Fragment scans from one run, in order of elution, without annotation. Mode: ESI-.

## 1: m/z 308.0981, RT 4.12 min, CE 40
strong (>30%): 103.919 261.891 243.880 193.860 183.912 87.008 87.924
medium (5-30%): 217.860 181.896 249.812 224.796 225.901 175.848 220.114

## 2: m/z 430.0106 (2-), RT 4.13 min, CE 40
strong (>30%): 78.958 224.803
medium (5-30%): 218.696 361.456 845.750 103.315 631.491 381.385 159.076 142.503 77.654 61.970

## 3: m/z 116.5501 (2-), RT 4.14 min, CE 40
strong (>30%): 99.925
weak (<5%): 73.028

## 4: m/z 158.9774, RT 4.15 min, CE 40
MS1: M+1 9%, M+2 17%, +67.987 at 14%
strong (>30%): 130.982 102.988
medium (5-30%): 86.992 114.988 70.998 158.977 127.868
weak (<5%): 131.984 97.064 99.924 68.994

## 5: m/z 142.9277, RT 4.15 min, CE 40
strong (>30%): 75.008
medium (5-30%): 114.998 113.924

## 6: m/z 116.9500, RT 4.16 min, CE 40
strong (>30%): 99.925
medium (5-30%): 100.925 116.948

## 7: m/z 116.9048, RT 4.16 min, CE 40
strong (>30%): 99.925
medium (5-30%): 100.925 116.903

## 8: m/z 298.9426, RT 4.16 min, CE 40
strong (>30%): 298.943 221.057
medium (5-30%): 79.956 231.932 187.941 131.104 55.072 99.925 108.899

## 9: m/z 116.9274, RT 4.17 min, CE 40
strong (>30%): 116.928
medium (5-30%): 99.925
weak (<5%): 100.925

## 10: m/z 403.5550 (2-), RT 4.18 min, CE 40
strong (>30%): 267.233 78.958 219.450
medium (5-30%): 134.046 243.878 275.124 367.138 152.994 307.104 289.890

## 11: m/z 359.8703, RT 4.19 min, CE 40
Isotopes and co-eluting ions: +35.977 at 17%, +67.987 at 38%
strong (>30%): 219.219
medium (5-30%): 219.245 227.044 268.182 163.173

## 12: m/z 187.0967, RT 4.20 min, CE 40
strong (>30%): 141.867 125.872 99.924 157.862 159.893 143.898 158.892 142.897
medium (5-30%): 159.878 125.096 187.098 115.920 143.885 116.928

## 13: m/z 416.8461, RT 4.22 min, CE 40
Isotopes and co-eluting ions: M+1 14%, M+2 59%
strong (>30%): 224.796 218.841 281.215 94.056 369.737 269.026 192.133 260.818 79.937

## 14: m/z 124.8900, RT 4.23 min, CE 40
strong (>30%): 124.890 55.029
medium (5-30%): 69.033

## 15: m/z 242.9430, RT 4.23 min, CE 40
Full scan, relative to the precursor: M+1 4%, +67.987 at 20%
strong (>30%): 174.955 146.960
medium (5-30%): 118.965 122.893 159.844

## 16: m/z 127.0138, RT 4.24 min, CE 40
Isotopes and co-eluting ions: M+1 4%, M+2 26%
strong (>30%): 127.014
medium (5-30%): 86.024 100.039 99.007
weak (<5%): 85.028 84.926 76.016 71.013 52.904 69.916

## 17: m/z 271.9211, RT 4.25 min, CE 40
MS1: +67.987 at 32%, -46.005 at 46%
strong (>30%): 218.643 218.616
medium (5-30%): 225.916 77.953 209.784 54.869 71.820 152.729 94.220

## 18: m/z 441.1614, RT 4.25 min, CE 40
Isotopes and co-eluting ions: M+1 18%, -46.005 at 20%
strong (>30%): 224.798 362.114 267.120 228.015 420.681 63.075 229.889

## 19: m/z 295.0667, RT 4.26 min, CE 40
strong (>30%): 221.187 282.830 158.978
medium (5-30%): 164.926 200.933 275.232 79.957

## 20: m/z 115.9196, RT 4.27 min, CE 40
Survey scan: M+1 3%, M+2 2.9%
strong (>30%): 115.920 99.925

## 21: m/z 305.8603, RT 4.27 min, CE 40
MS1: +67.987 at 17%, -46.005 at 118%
strong (>30%): 220.234 220.260
medium (5-30%): 206.133 103.919 58.983

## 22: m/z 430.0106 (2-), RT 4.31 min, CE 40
strong (>30%): 78.958 223.718
medium (5-30%): 186.821 80.870 187.533 59.898 252.572 61.014

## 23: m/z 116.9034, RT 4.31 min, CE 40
strong (>30%): 99.925
medium (5-30%): 100.925

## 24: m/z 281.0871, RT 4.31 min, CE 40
strong (>30%): 219.066 219.093 103.919
medium (5-30%): 134.893 130.887 76.019 181.228 108.059

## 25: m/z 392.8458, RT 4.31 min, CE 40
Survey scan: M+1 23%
strong (>30%): 278.853 146.883 373.913 290.007 359.343 289.103 69.019

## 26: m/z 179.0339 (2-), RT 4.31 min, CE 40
strong (>30%): 134.987 90.997
medium (5-30%): 103.919 144.870 87.924 150.953 143.864 141.867 104.927
weak (<5%): 121.028 224.796 123.945

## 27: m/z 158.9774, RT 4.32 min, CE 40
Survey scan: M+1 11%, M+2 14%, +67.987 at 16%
strong (>30%): 130.982 102.987
medium (5-30%): 86.992 114.987 158.977
weak (<5%): 127.869 97.064

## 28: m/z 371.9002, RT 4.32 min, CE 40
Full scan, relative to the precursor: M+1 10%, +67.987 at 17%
strong (>30%): 235.925 103.919 293.004
medium (5-30%): 130.079

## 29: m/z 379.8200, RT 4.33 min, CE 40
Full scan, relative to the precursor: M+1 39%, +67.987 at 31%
strong (>30%): 218.445
medium (5-30%): 218.471 283.839 265.828 303.445 51.108 58.489 61.843 112.579 75.306 210.703

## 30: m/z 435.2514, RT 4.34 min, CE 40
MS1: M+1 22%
strong (>30%): 267.233 222.365 222.389 96.956 218.539 52.300 95.743 98.841 127.354 64.101 127.745

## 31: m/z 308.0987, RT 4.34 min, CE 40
strong (>30%): 103.919 261.890 243.880 87.008 87.924
medium (5-30%): 249.811 183.912 193.861 224.808 181.897 217.861 224.786 257.913 173.870

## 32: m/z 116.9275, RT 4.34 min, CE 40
strong (>30%): 116.928
medium (5-30%): 99.925
weak (<5%): 100.925

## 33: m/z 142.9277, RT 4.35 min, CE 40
strong (>30%): 75.008
medium (5-30%): 113.925 58.076 56.796 94.157 104.422

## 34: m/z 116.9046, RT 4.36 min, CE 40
strong (>30%): 99.925
medium (5-30%): 100.925 116.907

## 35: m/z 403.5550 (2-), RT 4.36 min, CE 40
strong (>30%): 218.900 267.232 78.958
medium (5-30%): 134.046 289.880 65.854 58.668 637.412 279.135

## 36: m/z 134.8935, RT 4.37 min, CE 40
strong (>30%): 134.893
weak (<5%): 99.925 75.008 87.007

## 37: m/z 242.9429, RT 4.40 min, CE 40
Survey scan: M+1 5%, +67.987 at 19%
strong (>30%): 174.955 146.960
medium (5-30%): 220.958 118.965 116.927 224.886
weak (<5%): 219.983 201.158 210.185 54.080

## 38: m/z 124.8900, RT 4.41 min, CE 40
strong (>30%): 124.891 69.033 97.028
medium (5-30%): 78.053 76.059

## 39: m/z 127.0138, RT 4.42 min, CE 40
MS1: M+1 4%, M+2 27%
strong (>30%): 127.014
medium (5-30%): 86.023 99.008
weak (<5%): 83.050 59.065 110.935 71.013

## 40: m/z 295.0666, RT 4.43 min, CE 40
strong (>30%): 282.830 158.978 224.812 224.790 250.841 164.927 165.839 159.952

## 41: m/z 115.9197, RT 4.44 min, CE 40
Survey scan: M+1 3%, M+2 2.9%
strong (>30%): 115.920 99.925

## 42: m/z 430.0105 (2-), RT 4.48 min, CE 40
strong (>30%): 218.856 78.958 218.829 303.439
medium (5-30%): 175.350 117.317 821.881 438.426 163.134 292.113 119.162 171.392 61.862 164.375

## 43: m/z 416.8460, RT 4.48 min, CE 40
strong (>30%): 222.666 222.689 77.062 62.277 50.125 51.654 164.151
medium (5-30%): 73.592

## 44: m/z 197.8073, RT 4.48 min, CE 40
strong (>30%): 162.838 197.807 103.919 160.841
medium (5-30%): 122.893 141.912 123.901 169.907 142.946 114.951 98.956 87.924

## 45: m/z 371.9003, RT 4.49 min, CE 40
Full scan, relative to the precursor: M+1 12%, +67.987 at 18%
strong (>30%): 221.542 235.926 103.919 79.139 53.444 97.505 50.473 146.938

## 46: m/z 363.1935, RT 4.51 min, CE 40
strong (>30%): 227.201 99.925 202.929 115.919
medium (5-30%): 169.957 83.964

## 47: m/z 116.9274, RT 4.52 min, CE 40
strong (>30%): 116.928
medium (5-30%): 99.925
weak (<5%): 100.925

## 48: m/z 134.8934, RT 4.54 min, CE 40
strong (>30%): 134.893
weak (<5%): 99.925 75.007 87.008 117.917

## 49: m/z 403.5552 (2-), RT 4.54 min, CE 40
strong (>30%): 267.233 219.223 78.958
medium (5-30%): 219.197 152.994 134.046 620.035 581.680 351.075 529.205 419.212 75.492 259.822 85.132

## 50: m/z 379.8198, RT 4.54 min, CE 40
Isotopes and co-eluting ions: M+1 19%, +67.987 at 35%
strong (>30%): 221.619 265.829
medium (5-30%): 135.924 333.645 258.419 232.344 72.529 57.766 247.403 213.221

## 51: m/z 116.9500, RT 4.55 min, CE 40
strong (>30%): 99.925
medium (5-30%): 100.925 116.951

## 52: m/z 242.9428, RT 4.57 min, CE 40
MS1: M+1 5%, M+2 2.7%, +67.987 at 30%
strong (>30%): 174.955 146.960
medium (5-30%): 118.965
weak (<5%): 82.088

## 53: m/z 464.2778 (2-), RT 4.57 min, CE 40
strong (>30%): 267.234 464.281 224.796 218.458 873.763 682.498 218.409 179.364 79.831
medium (5-30%): 185.281

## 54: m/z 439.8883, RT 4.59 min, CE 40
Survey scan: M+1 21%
strong (>30%): 223.145 235.926 355.419 253.221 55.966
medium (5-30%): 132.824 131.848 53.082

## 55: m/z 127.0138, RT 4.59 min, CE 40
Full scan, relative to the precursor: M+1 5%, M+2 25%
strong (>30%): 127.014
medium (5-30%): 86.023 99.008 100.039
weak (<5%): 85.028

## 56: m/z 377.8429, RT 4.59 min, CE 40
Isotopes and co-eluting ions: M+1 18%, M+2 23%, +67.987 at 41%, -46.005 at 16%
strong (>30%): 221.567
medium (5-30%): 143.382 103.919 81.869 75.744 156.655 184.994 97.723 55.694

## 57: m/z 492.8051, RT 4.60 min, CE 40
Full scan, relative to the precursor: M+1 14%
strong (>30%): 219.089 219.062 224.860
medium (5-30%): 268.850 267.233 356.830 479.058 288.004 97.011

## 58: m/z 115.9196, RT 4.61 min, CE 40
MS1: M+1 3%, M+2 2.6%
strong (>30%): 115.920 99.925

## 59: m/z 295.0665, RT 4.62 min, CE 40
strong (>30%): 224.035 282.832 130.982 158.977 91.976

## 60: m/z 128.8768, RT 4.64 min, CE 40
strong (>30%): 99.925 61.987 113.995 85.028 68.997 128.878 69.923

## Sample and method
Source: Edwardsiella tarda
MS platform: Agilent 6470A
Run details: medium: M9 minimal medium; time: 5 h; treatment: exogenous L-arginine; strain: ATCC 15947; material: Bacterial cells; sample source: Wild-type
Data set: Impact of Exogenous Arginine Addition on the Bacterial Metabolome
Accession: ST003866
